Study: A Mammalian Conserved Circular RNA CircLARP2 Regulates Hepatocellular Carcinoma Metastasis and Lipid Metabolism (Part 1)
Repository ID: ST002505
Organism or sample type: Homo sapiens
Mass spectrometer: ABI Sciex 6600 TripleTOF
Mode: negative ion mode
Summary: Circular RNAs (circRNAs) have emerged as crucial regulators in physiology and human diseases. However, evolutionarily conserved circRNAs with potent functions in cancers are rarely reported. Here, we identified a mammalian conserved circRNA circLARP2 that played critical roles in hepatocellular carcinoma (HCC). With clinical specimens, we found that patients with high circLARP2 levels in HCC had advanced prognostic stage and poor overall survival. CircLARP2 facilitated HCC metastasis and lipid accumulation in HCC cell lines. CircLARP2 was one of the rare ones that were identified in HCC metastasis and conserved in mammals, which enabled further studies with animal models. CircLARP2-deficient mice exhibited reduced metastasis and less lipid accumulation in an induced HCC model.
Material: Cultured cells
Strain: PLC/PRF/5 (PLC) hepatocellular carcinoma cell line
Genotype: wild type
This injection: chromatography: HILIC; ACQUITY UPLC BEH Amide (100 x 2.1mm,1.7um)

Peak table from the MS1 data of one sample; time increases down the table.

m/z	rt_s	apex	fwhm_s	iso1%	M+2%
626.303	119	1.1e5	10	-	-
520.268	120	4.2e5	10	31	-
838.299	120	2.3e5	11	47	-
642.380	120	1.6e5	10	-	-
711.272	120	1.5e5	9	-	-
734.261	120	1.0e5	5	-	-
409.345	122	1.0e6	8	32	-
425.127	122	2.5e5	8	30	-
999.645	122	2.0e5	8	57	-
392.282	122	1.5e5	8	-	-
667.310	122	1.0e5	9	-	-
599.322	123	1.2e6	11	31	7
390.270	123	5.7e5	9	23	-
578.221	123	1.2e5	9	-	-
636.249	123	1.2e5	11	36	-
642.266	123	1.1e5	10	-	-
574.278	124	3.6e5	8	21	-
546.283	125	1.2e6	10	24	-
614.271	125	4.2e5	9	28	-
608.254	125	3.6e5	10	25	-
437.248	125	1.9e5	7	-	-
536.254	125	1.9e5	9	-	-
623.382	125	1.8e5	8	57	-
812.216	125	1.3e5	7	-	-
676.242	126	2.5e5	11	39	-
682.259	126	2.2e5	10	-	-
447.277	126	1.7e5	11	-	-
744.229	126	1.7e5	11	-	-
475.246	126	1.6e5	15	29	-
554.327	126	1.6e5	10	-	-
750.245	126	1.2e5	10	-	-
562.249	126	1.1e5	7	-	-
464.316	127	1.3e6	9	27	-
664.422	127	5.4e5	11	38	8
592.364	127	2.5e5	15	-	-
592.326	127	2.5e5	11	29	-
660.313	127	1.3e5	11	35	-
582.322	127	1.1e5	10	-	-
527.344	128	1.4e5	6	-	-
599.384	128	1.2e5	9	22	-
